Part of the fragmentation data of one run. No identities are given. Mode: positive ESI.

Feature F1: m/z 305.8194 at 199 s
        mz    rel_int
   89.0571        533
  153.0936        461
  161.0602        278
  175.0829        601
  183.0788        310
  189.0434        876
  196.0838       1809
  205.0869        623
  207.0517       1017
  218.0967        831
  225.0775        265
  233.0690       1972
  240.1115       1119
  242.0779        265
  251.0781       1442
  262.1229        920
  271.1268        759
  277.0929       2042
  281.0962        367
  293.1523        417
  303.1097        427
  305.8185       9999

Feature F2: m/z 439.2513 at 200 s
        mz    rel_int
   89.0846       7787
  107.0975       2302
  133.1188       9999
  134.1243       3886
  173.2024       1920
  175.1491       1478
  177.1577       7651
  210.1684       1555
  221.2042       1753
  254.2025       1677
  265.7320       2042
  283.2534       2333
  302.2831       1372
  331.2563       1677
  375.3038       1539
  381.7980       1417
  386.1749       1372
  394.1040       1570
  398.9600       2103
  415.3928       1600
  430.2441       1570
  435.3246       1448

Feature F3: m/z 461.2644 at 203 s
        mz    rel_int
   81.9524        917
   89.0581       1833
  107.0704        886
  111.0742       1089
  133.0878       9999
  152.0601       1048
  177.1118       1304
  179.1276        886
  227.0826        926
  228.1439        886
  231.1603        896
  232.1265        845
  235.1182        957
  239.1302        926
  254.1413        886
  260.9158       1069
  304.9782        896
  317.8239        957
  376.2147        886
  425.3311       1618
  428.2661       1048
  438.2437       1150

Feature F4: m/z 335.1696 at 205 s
        mz    rel_int
   89.0602        679
  133.0883        886
  137.0673        455
  174.0700        695
  177.1123       1383
  189.0437        728
  196.0869        728
  207.0550       1088
  218.1029       1582
  219.0802        384
  233.0672       1429
  240.1130        723
  251.0801       1578
  259.0830        562
  262.1253        834
  277.0975       3000
  283.1781        488
  303.1161        578
  306.1544        384
  321.1206        897
  333.0634       3383
  335.1701       9999

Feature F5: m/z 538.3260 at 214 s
        mz    rel_int
   89.0592       4350
  117.0896       3098
  131.0762       1797
  133.0852       6430
  134.0898       3357
  143.0675       3664
  177.1115       4138
  195.1201       2221
  207.0504       2340
  225.0835       2695
  247.1126       2293
  271.9426       2221
  310.9023       9999
  316.9404       2104
  357.1094       2009
  461.0403       2221
  487.9926       2175
  503.4909       3427
  507.5034       3735
  527.3049       2458
  536.3270       2080
  538.3298       7236

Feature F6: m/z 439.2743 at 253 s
        mz    rel_int
   87.0808       1356
   89.0594       2637
  103.0755       9999
  111.0744       2371
  115.1141       1513
  117.0926       3384
  123.0803       1294
  145.0847       1279
  147.1006       5896
  161.1179       1326
  176.1027       1326
  179.1238       2090
  213.1396       1372
  232.1286       1747
  241.1285       1356
  246.1475       1342
  259.1510       1638
  271.8298       1560
  300.1960       1451
  311.2082       1513
  325.2219       1342
  371.2285       1872

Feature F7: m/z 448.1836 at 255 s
        mz    rel_int
  103.0784       9999
  133.0830       9325
  147.1021       3125
  160.0163       2849
  161.1149       4099
  177.0172       2425
  177.1157       2676
  193.1595       2350
  202.1188       2099
  253.9156       2549
  279.1783       3025
  296.8142       2350
  327.1927       2125
  332.3864       2125
  366.8582       2524
  371.2294       2075
  387.2308       2175
  427.0160       2149
  427.2429       3474
  440.2496       2549
  446.2560       3149
  448.1860       8949

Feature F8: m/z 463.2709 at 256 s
        mz    rel_int
   87.0431       2013
  103.0742       7177
  117.0981       1848
  133.0877       3877
  146.0914       1567
  147.1025       4157
  162.1060       1848
  237.1313       1501
  276.1419       1600
  284.1752       1633
  345.2233       1881
  404.2413       1865
  410.8341       2805
  419.2377       1914
  427.2386       2293
  428.8593       2673
  446.3327       3283
  448.7329       1617
  460.7835       4504
  461.1649       1765
  461.2683       1980
  463.2699       9999

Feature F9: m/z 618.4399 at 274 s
        mz    rel_int
   87.0586        360
   89.0623        475
  103.0740       1283
  117.0905       2661
  147.1006        581
  161.1139        518
  191.1299        430
  195.1095        342
  205.1375        348
  231.1406        412
  260.1355        439
  263.1764        387
  265.1589        436
  325.2602        421
  330.8740        351
  367.2350        339
  371.2517        315
  373.9810        330
  469.0812        390
  505.8467        375
  595.2611        324
  618.4446       9999

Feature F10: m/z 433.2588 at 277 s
        mz    rel_int
   87.0401        390
   89.0571        365
  101.0611        445
  103.0753       2319
  117.0918        466
  133.0861        744
  147.1008       2044
  161.1163        380
  177.1120        679
  191.1291        478
  199.0916        677
  205.1464        299
  249.1657        417
  285.1692        268
  334.2001        236
  343.2283        283
  421.2335        278
  424.2368        261
  430.2611        306
  430.7540       1027
  431.2618        388
  433.2588       9999

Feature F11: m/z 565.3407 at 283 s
        mz    rel_int
   89.0617        222
  103.0763        868
  117.0915       2103
  129.0934        192
  133.0849        572
  147.1009        809
  161.1177        294
  177.1109       1116
  223.1502        216
  246.1560        175
  283.1747        192
  307.6798        175
  311.2075        189
  327.1940        254
  331.7448        182
  505.2952        168
  522.6101        168
  562.3267        755
  562.8550        988
  563.3602       1038
  563.8397        223
  565.3345       9999

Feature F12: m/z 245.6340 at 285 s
        mz    rel_int
   89.0240       2030
  168.9826       2165
  171.1151       1238
  176.9483       1373
  204.0031       1585
  206.1089       1315
  212.9744       2978
  214.1155       3422
  215.1138       2978
  222.0080       1914
  224.1218       1857
  225.1643       1895
  230.9875       1431
  232.1288       5183
  233.1006       1566
  234.1296       9999
  235.1340       2203
  236.1252       2378
  240.0193       3035
  241.1366       2203
  243.1339       5124
  244.1336       3249

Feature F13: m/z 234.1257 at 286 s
        mz    rel_int
  160.9538       1938
  176.9488       2272
  188.9749       1606
  194.9631       1772
  199.0926       1468
  204.0099       2522
  207.0525       3156
  207.1783        526
  214.1182       2189
  216.1131       2632
  222.0080       1302
  222.1992       3657
  222.7637       2881
  223.1214       5981
  223.2188        499
  230.9830       1772
  231.7542        748
  232.1295       4875
  234.1292       9999

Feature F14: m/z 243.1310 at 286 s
        mz    rel_int
  105.0702       1715
  149.9814        401
  176.0330       1091
  176.9591       2004
  194.9636       1180
  195.7770        379
  196.1024       2829
  203.9982       2026
  212.9707       2204
  223.1201       2428
  225.1248       3696
  226.0421        646
  227.9724        579
  232.9326       2071
  234.1231       9999
  234.2946       2004
  235.1278       2961
  240.0174       2004
  240.9366       2627
  243.1308       8329

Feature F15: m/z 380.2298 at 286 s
        mz    rel_int
   85.0989       6499
  103.0740       5548
  157.0805       4964
  175.0788       9999
  207.0535       5328
  222.0083       5258
  239.0476       6059
  240.0297       4818
  253.9333       5038
  264.0750       5475
  304.8964       4671
  318.1240       4818
  320.8904       6789
  341.2299       5475
  347.9834       5185
  352.2525       7887
  353.2485       5475
  354.2490       5842
  358.1393       5328
  359.8766       6132
  371.2147       5402
  378.3586       5258

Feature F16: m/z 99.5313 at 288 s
        mz    rel_int
   79.0173       7602
   88.0239       8217
   97.0049       9999
   97.0241       9521

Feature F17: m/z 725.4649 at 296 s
        mz    rel_int
   89.0600        270
  103.0777        664
  105.0828        262
  131.0717        605
  147.1022        259
  173.0976        428
  175.1408        521
  177.1145        484
  253.1667        270
  265.1692        453
  273.1238        259
  275.1676        267
  283.1781        281
  291.0773        273
  291.1057        335
  351.2296        293
  495.8096        265
  537.2953        262
  550.2223        273
  723.4193        355
  723.9547       1485
  725.4644       9999

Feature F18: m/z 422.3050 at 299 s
        mz    rel_int
  117.0905        477
  139.0556        851
  168.1049       1023
  220.9193        695
  240.1724        500
  264.8716       1164
  274.1975        617
  280.2305        555
  282.2217       2344
  283.2288       1937
  284.2258        484
  296.8315        609
  302.9357        828
  341.3134        648
  350.8624        625
  359.8862        617
  378.9749        594
  394.8436        547
  405.0151        617
  407.8405        601
  410.2340        484
  422.3044       9999

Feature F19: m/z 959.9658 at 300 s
        mz    rel_int
  233.0650        900
  283.0277        756
  402.1849        926
  500.2863        730
  586.3177        769
  590.2903       1056
  597.8749        756
  629.1606        704
  647.4235        978
  669.4197       1043
  679.3024       1186
  772.8668       1095
  794.5982        991
  827.6187        743
  830.9669        887
  848.6039        769
  868.5753        900
  922.5905        861
  949.9775       1017
  953.1023       1304
  958.0113       1265
  959.9594       9999

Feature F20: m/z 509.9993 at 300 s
        mz    rel_int
   95.0274       2159
   95.0831       2026
  102.0692       1970
  103.0749       3789
  109.0693       1970
  133.0893       4753
  144.0841       2462
  147.1005       3105
  219.1529       2766
  229.0705       2064
  235.1591       2026
  272.0897       1932
  387.2126       3029
  389.7983       1988
  421.2350       2348
  421.3136       2121
  451.4976       2480
  480.2872       2064
  498.4875       5039
  499.0038       2954
  499.4968       3940
  507.4956       9999

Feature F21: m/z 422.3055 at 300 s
        mz    rel_int
  103.0736       4404
  195.0792       1759
  201.0446       1811
  223.0288       2397
  231.0890       1474
  282.2214       4050
  297.1991       1722
  305.1210       1510
  312.8863       1794
  317.1291       1367
  321.1499       1562
  346.2116       2291
  348.8578       1315
  349.1437       1741
  358.3984       1243
  379.8411       1741
  387.2159       1670
  395.7264       1421
  408.2034       1367
  416.2399       1208
  420.2767       1545
  422.3043       9999

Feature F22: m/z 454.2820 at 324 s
        mz    rel_int
   87.0428        225
   89.0618        439
  103.0755       1743
  117.0909       1852
  131.0756        274
  133.0861        671
  147.1002       1388
  161.1227        289
  177.1124        697
  191.1300        413
  194.1216        218
  206.1467        391
  213.1098        344
  219.1545        355
  285.1665        520
  315.1762        334
  359.2009        269
  377.2176        327
  451.2710        348
  451.7952        545
  452.2872        302
  454.2804       9999

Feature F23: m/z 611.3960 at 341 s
        mz    rel_int
   89.0602       2810
  103.0750       7870
  117.0905       9999
  129.0904       1445
  131.1043       1401
  133.0860       3637
  147.1013       3759
  148.1017        884
  161.1176       3381
  177.1151       1299
  191.1246       4428
  193.1386        756
  205.1437       1838
  219.1551       1074
  233.1406        919
  249.1682       1529
  257.8939        707
  263.1818       1118
  369.2449        694
  449.2838        689
  609.3743        954
  609.6823        950

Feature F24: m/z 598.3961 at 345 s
        mz    rel_int
   89.0594       5837
  103.0758       9999
  117.0919       9413
  118.0980       3073
  131.1057       6071
  133.0847       9914
  147.1021       8716
  161.1202       5214
  165.1023       3472
  175.1346       3635
  177.1097       3073
  180.1058       2246
  191.1285       4048
  205.1481       2482
  216.1354       2747
  219.1575       2482
  238.1464       2939
  260.1616       3547
  373.2238       2733
  401.2419       2496
  403.2248       3073
  535.3087       2216

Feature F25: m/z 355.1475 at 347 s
        mz    rel_int
  136.9202        765
  142.9374       1582
  154.9285        994
  172.9394       1911
  180.0178        443
  187.0297        818
  190.9507       1712
  192.9520        428
  208.1659        504
  224.9994        405
  257.1808        841
  290.8883        543
  297.1991        711
  308.8950        971
  318.9192        482
  331.1929        711
  331.2162        550
  332.1981        566
  337.2250        787
  338.1378        398
  353.0451        665
  355.1485       9999

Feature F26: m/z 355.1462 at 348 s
        mz    rel_int
   86.1063        370
  136.9207       1135
  142.9333        355
  146.0237        385
  154.9330        701
  167.0746        424
  172.9393        548
  190.9515       1485
  196.7738        365
  257.1797        355
  287.1320        306
  291.2531        326
  292.0581        360
  301.2143        316
  326.9154        479
  334.2086        345
  337.1421        785
  337.1827        301
  338.1297        429
  352.9865        321
  353.2219        281
  355.1515       9999

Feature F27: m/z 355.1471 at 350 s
        mz    rel_int
  172.9445       1136
  174.9382        597
  190.9512       1716
  208.9597        779
  225.1344        605
  228.8229        448
  238.1535        705
  264.9224        547
  275.1956       1277
  291.1085        754
  292.1480        531
  306.0931        564
  316.8875        638
  320.1005        713
  326.9325        497
  331.1877        804
  331.2115        406
  335.1593        497
  337.1685        415
  353.2554        580
  355.1520       9999

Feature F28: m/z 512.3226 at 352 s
        mz    rel_int
  117.0904       1160
  131.1059       1317
  133.0823        538
  147.1030        629
  148.1024        447
  161.1168        654
  175.1312        493
  177.1133        656
  191.1233        404
  213.1075        469
  285.1656        570
  359.2141        423
  401.2589        431
  445.2689        691
  498.5002        412
  507.4973       1009
  509.3166        766
  509.8045        412
  509.8436        798
  510.3251        436
  510.3508        514
  512.3216       9999

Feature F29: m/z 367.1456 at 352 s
        mz    rel_int
  207.0531       1759
  210.8908       1653
  241.1454       3156
  244.1627       1144
  261.1706       2203
  268.8728       1123
  269.2355       2140
  279.1805       1694
  287.1923       9999
  289.2211       1123
  293.3582       1440
  297.8968       2668
  305.1920       1759
  313.1949       1631
  315.8635       1271
  318.0431       1970
  331.2170       1440
  337.0071       2436
  349.1342       3537
  363.2371       1313
  365.1305       1526
  367.1495       9276

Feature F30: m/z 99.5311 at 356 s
        mz    rel_int
   88.0241       9999
   97.0349       3120

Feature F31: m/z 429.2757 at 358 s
        mz    rel_int
  174.1377       1627
  228.1486       1595
  269.1738       1180
  272.0399       1770
  305.1997       1164
  322.8851       1914
  323.3051       1578
  332.9116       1372
  349.2236       1531
  350.8809       1228
  356.8261       1132
  358.8374       1260
  380.3850       1467
  387.1486       1435
  405.1700       1069
  409.1440       1244
  410.1654       1451
  411.2589       2185
  423.1610       3174
  427.1487       1562
  427.2583       1578
  429.2764       9999

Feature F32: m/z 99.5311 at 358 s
        mz    rel_int
   78.9979       1809
   79.0176       3376
   88.0240       9999
   97.0270       6967

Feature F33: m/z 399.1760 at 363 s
        mz    rel_int
  157.1110        784
  199.0204        804
  217.1569        395
  269.9209        517
  271.9243        593
  272.9014        587
  273.2022        421
  283.2645       3603
  292.9004        816
  302.9041        440
  308.9089        631
  313.2020        778
  321.2320        344
  341.0161        376
  358.8886        370
  363.1475        491
  367.2333        459
  367.3682        434
  373.1551        619
  383.3408        414
  396.1996        574
  399.1768       9999

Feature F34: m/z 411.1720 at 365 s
        mz    rel_int
  101.0954        929
  107.0325        568
  117.0919       1756
  162.1236        734
  225.1478        857
  239.1416       1312
  241.1460        992
  246.9259        878
  277.1767        713
  287.1895       1838
  295.2375        547
  305.1974        734
  312.1632        744
  313.1997       1229
  326.1658        734
  331.2158       4658
  332.2145        527
  349.2210       1870
  361.8753        506
  393.1563       1963
  394.1580       1260
  411.1738       9999

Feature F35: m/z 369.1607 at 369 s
        mz    rel_int
   85.1011        528
  136.9217       2739
  154.9333        755
  172.9428       1492
  190.9524       1028
  208.9642       1146
  228.7604        491
  271.1876       1201
  290.1752        601
  327.1964        837
  328.1967        601
  329.2023        691
  333.1449        564
  333.1679       1210
  344.8828       1164
  349.1707        864
  351.1441        582
  367.1806        528
  367.2186        546
  367.2555        782
  367.3488        546
  369.1619       9999

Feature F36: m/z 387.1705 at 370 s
        mz    rel_int
  130.0524        708
  154.9317       2239
  172.9415        364
  190.9533       1126
  191.9528        580
  208.9646        627
  210.8866        479
  272.1629        337
  273.9231        364
  286.1108        641
  305.1187        600
  333.1389        695
  339.1849        580
  344.8705        580
  351.1538       1686
  352.1648        452
  360.9225        364
  369.1619       9999
  370.1709       1261
  371.1539        748
  385.2873        890
  387.1705       8232

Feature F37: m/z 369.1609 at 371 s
        mz    rel_int
  114.1402        597
  136.9192       1586
  159.1177        574
  169.1592        605
  172.9437       1323
  174.9744        494
  190.9473       1999
  208.9695        622
  264.9110        637
  290.2079        669
  299.1292        605
  322.2940        510
  326.8687        717
  329.1949        462
  333.1446        685
  334.1465        446
  346.8789        454
  351.1444       1769
  352.1571        534
  366.2906        654
  367.1445        414
  369.1639       9999

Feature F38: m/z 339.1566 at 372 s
        mz    rel_int
   93.0719        605
  133.0604        752
  137.1577        848
  142.9337       1297
  155.1783        579
  160.9521        398
  189.1684        787
  239.1704        727
  241.1496        649
  267.1837        208
  288.8969        865
  289.1508        458
  321.1538        588
  329.1822        701
  337.1029       1911
  337.1452        649
  337.1776        234
  339.1559       9999

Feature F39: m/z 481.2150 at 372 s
        mz    rel_int
  131.1068       1838
  133.0815       1269
  160.0435        992
  175.1300        729
  197.1459        671
  225.1444        707
  241.1401        729
  243.1606       1182
  256.2390        671
  259.1602        700
  261.1828        839
  269.1757        868
  287.0161        751
  357.2364        926
  358.2240        722
  375.2377       1363
  400.2380        700
  401.2541        853
  419.2644        766
  420.2678        737
  479.3090        700
  481.2123       9999

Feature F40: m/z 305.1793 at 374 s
        mz    rel_int
  173.0025       5942
  237.0989       9999
  285.2747       6091
  303.1810       4663

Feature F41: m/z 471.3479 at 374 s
        mz    rel_int
   86.0955       1514
  107.0687       1379
  109.1119       1634
  175.1425       1349
  177.1134       2817
  189.1478       1484
  205.1449       1484
  213.1283       1799
  233.1291       2549
  236.1725       1723
  237.1595       1575
  273.1731       1484
  288.1847       1484
  309.2806       3493
  327.2044       1470
  358.0954       1289
  392.9179       1799
  407.2515       1529
  441.4898       1349
  469.2029       1365
  469.3098       2174
  471.3439       9999

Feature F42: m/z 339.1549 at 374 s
        mz    rel_int
  142.9393       1243
  243.1248        548
  245.8526        495
  291.2354        548
  296.1264        780
  310.8346        474
  320.1830        769
  320.8974        242
  322.3993        527
  322.9108        759
  330.3777       1022
  337.1203       1001
  339.1579       9999

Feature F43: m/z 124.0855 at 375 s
        mz    rel_int
  124.0375       2230
  124.0864       9999

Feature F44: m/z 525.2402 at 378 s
        mz    rel_int
  180.0863        498
  184.0704        476
  225.1669        569
  227.1972        525
  247.2386        476
  302.2180        467
  309.2753        685
  323.1761        516
  331.2381        507
  348.1832        632
  358.8791        578
  375.2413        471
  402.2758        632
  419.2684        828
  439.8087        507
  444.8724        556
  445.2788       2113
  446.2866        538
  458.8267        467
  504.3402        551
  509.3802       1223
  525.2401       9999

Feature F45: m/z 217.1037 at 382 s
        mz    rel_int
  150.6043        202
  217.1061       9999

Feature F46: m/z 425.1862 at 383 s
        mz    rel_int
  174.9357       1175
  175.9362        643
  191.1786        637
  199.2004        544
  229.1416        476
  275.1885        476
  277.1888        501
  301.2021        507
  311.1896        835
  330.1996        483
  331.2351        501
  368.2790        569
  373.1849        712
  375.1518        656
  386.1630        514
  388.3180        631
  389.1695        978
  391.1946        582
  407.1779       5341
  408.1812        699
  413.4034        650
  425.1856       9999

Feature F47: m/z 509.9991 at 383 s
        mz    rel_int
  133.0890       2590
  137.1277       2394
  146.0938       3266
  147.1049       3266
  177.1029       2956
  189.1517       2337
  339.9632       2844
  350.1966       2619
  372.8923       2337
  387.1949       3098
  396.8402       2929
  405.2484       2507
  408.1969       2309
  425.2059       3352
  433.0082       2590
  463.8340       3830
  491.2880       2619
  498.5014       3266
  507.3995       3803
  507.5000       9999
  508.3316       2761
  508.4186       6533

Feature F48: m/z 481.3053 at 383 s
        mz    rel_int
   85.1015       4073
  133.0928       5245
  177.1154       4013
  209.1246       7899
  239.1424       4877
  278.1039       3086
  309.2854       3704
  337.1719       6172
  341.1656       7471
  341.3151       3456
  343.3207       4936
  360.7827       5431
  420.3811       4936
  426.1879       6295
  444.9968       5368
  445.1475       4013
  450.8452       3456
  458.2273       5308
  464.3277       3641
  478.8040       5245
  478.9769       9999
  479.2941       8026

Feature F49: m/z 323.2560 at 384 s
        mz    rel_int
  123.0778        321
  155.8161        189
  185.8686        349
  265.2492       1105
  277.0964       2634
  278.1095        954
  283.2722        595
  299.9081        868
  301.2994        161
  301.3647        198
  316.9066        661
  319.1956        604
  321.2425        397
  323.2555       9999

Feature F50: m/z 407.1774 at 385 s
        mz    rel_int
  174.9333       1655
  198.0764       2575
  210.9573       2600
  255.1588       1726
  265.1846       1512
  285.1692       2033
  291.0197       2221
  301.2055       1584
  303.1817       1844
  304.1914       2033
  313.2657       1466
  317.1997       1726
  327.2280       2246
  333.2128       2932
  359.1778       1820
  371.8302       2221
  378.8302       1560
  388.2070       1726
  392.1767       1537
  393.2520       1631
  395.1920       2080
  407.1772       9999

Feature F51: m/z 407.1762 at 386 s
        mz    rel_int
  101.0630       4711
  107.0710       4711
  174.9333       9159
  216.8031       4555
  235.1215       4606
  236.9333       5341
  286.1546       4189
  303.1917       4711
  312.0085       5341
  320.1570       3718
  325.1672       4606
  327.1950       3769
  329.1613       3664
  345.2355       3664
  350.8678       4030
  370.8788       2983
  371.2451       4868
  383.1580       3820
  387.1976       8847
  387.8643       5497
  405.2766       3664
  407.1726       9999

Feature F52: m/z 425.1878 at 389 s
        mz    rel_int
   89.0618       1064
  170.1474        876
  184.0762       1149
  239.1691        857
  255.1665        829
  258.1819        895
  260.8781        810
  324.3279       1958
  327.2201       1468
  345.2292       2363
  346.2365        866
  363.2397       1817
  370.8705        857
  377.2437        819
  399.3449       1167
  401.2524        895
  407.1701       1318
  408.1787       1883
  408.3509       1045
  409.1711       1092
  421.0756       1384
  425.1898       9999

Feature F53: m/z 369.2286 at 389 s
        mz    rel_int
   89.0539        920
  107.0702       9999
  108.0744       1820
  191.9590       1976
  205.0341       1428
  228.7842        352
  233.0824       1311
  256.8905        528
  268.0891       1428
  277.1001        978
  285.9225        352
  289.2784       1487
  303.1376       2192
  322.3118       1428
  332.2124        842
  338.7701       2622
  367.2831       9491

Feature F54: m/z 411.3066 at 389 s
        mz    rel_int
  142.9371       2434
  170.0268       1272
  175.0934       1886
  264.8514       2192
  278.8549       2324
  301.1439       1535
  311.2512       2741
  312.2583       2478
  345.1477       1688
  366.8560       1776
  370.1511       1557
  375.2237       2171
  376.1878       1338
  381.2449       2610
  383.2080       1228
  393.1914       2697
  394.2972       1404
  395.1800       1535
  396.7769       1206
  409.2835       4626
  409.7052       2588
  411.3113       9999

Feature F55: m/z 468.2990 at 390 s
        mz    rel_int
   89.0619       1710
  133.0897        805
  199.0919        820
  221.1356        967
  240.1667        759
  263.9054        890
  287.2052        828
  333.1850       1950
  361.8705       1083
  370.2341        759
  385.2480        867
  397.2700        782
  408.3840        952
  412.1888       1045
  434.7733        789
  439.7747        975
  451.2018       1277
  465.2913       3877
  465.7654        967
  465.8136       1416
  466.3285       1710
  468.2961       9999

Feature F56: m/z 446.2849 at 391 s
        mz    rel_int
   85.1023        546
   89.0628        702
   90.0610        604
  107.0706        630
  141.0883        669
  177.1086        676
  182.1157        494
  189.0391        585
  221.1328        721
  222.1399        787
  237.1417        507
  249.1148        566
  252.8677        533
  284.1407        630
  351.1951        657
  382.2925        539
  443.1868        826
  443.2683        585
  443.7850        956
  444.3020        501
  444.3786        592
  446.2833       9999

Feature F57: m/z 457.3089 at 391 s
        mz    rel_int
   86.1098        320
  177.1115        472
  195.1180        333
  202.9535        624
  223.1270        378
  255.2328        452
  261.1837        415
  266.2363        300
  308.9109        312
  309.1935        329
  331.1725        415
  333.1899        665
  351.3553        431
  371.8717        427
  373.2083        366
  385.1775        341
  399.3450        489
  413.2500        427
  437.3480        292
  451.2076       1006
  454.3115        386
  457.3135       9999

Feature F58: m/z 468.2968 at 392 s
        mz    rel_int
  117.0873       2185
  182.0890       2008
  203.0618       2717
  209.0937       2636
  250.1697       1633
  283.2594       1969
  333.1838       2284
  343.2332       2047
  345.2308       1693
  408.3799       1889
  414.4702       1870
  417.4777       2086
  433.1946       2165
  437.2236       1771
  444.2274       2027
  447.7173       1654
  451.2061       5214
  463.1788       1693
  465.2999       2066
  465.7986       2027
  466.3729       1732
  468.2944       9999

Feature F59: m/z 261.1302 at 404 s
        mz    rel_int
  205.0348       1106
  207.0212       1120
  223.0471        922
  261.1315       9999

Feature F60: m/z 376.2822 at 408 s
        mz    rel_int
   95.0841       1551
  227.0914        443
  233.0665       1841
  235.1045       3215
  250.8713       1950
  257.1171       3791
  263.0873       3635
  269.1029       1131
  283.2610       2395
  307.1039       1662
  332.8996       1618
  376.2840       9999

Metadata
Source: Homo sapiens
Acquired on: maXis
Preparation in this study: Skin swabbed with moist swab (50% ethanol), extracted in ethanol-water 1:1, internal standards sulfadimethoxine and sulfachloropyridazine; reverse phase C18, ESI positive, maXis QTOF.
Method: C18 reverse phase, ESI positive, maXis
Extract: ethanol-water 1:1
Material: facial skin swab
Clinical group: healthy
Study: Shiseido skin samples
Keywords: skin, beauty products
MassIVE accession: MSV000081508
